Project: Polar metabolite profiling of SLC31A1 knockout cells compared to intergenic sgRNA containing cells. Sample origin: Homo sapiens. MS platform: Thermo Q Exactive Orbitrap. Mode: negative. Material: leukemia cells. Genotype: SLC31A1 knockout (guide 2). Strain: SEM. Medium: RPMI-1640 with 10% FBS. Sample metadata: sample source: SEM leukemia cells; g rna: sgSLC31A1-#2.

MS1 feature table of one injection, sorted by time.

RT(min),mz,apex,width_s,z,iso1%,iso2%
1.67,763.566,1.4e6,25,-,-,-
1.67,281.249,1.3e6,15,1,28,-
1.67,798.253,1.3e6,11,-,-,-
1.67,183.012,9.1e5,14,-,-,-
1.67,323.169,9.0e5,14,-,-,-
1.67,844.578,5.7e5,18,-,-,-
1.67,312.973,4.8e5,8,-,-,-
1.67,269.248,4.5e5,15,-,-,-
1.67,860.616,4.1e5,19,-,-,-
1.67,861.620,3.6e5,8,-,-,-
1.67,834.589,3.3e5,16,-,-,-
1.67,832.576,2.6e5,13,-,-,-
1.68,792.543,1.3e6,21,1,68,-
1.68,870.592,1.1e6,23,1,51,-
1.68,298.943,8.5e5,7,-,-,-
1.68,318.980,5.5e5,8,-,-,-
1.68,154.963,4.4e5,14,-,-,-
1.68,421.037,3.8e5,16,-,-,-
1.68,672.407,3.2e5,5,-,-,-
1.68,79.957,2.2e5,7,-,-,-
1.68,83.246,1.9e5,8,-,-,-
1.70,423.035,7.5e5,6,-,-,-
1.70,422.764,6.9e5,14,-,-,-
1.70,257.990,6.4e5,14,-,-,-
1.70,122.991,6.2e5,14,-,-,-
1.70,283.137,5.0e5,11,-,-,-
1.70,819.563,5.0e5,18,-,-,-
1.70,743.546,4.6e5,25,-,-,-
1.70,378.967,4.6e5,13,-,-,-
1.70,843.565,3.8e5,14,-,-,-
1.70,261.996,3.6e5,14,-,-,-
1.70,262.988,2.8e5,10,-,-,-
1.70,153.946,2.8e5,5,-,-,-
1.70,154.994,2.4e5,16,-,-,-
1.72,447.134,1.3e6,14,1,25,-
1.72,309.153,1.2e6,11,-,-,-
1.72,744.558,1.1e6,41,1,48,-
1.72,878.978,1.1e6,10,1,37,30
1.72,763.209,1.0e6,11,1,37,-
1.72,265.148,9.8e5,14,-,-,-
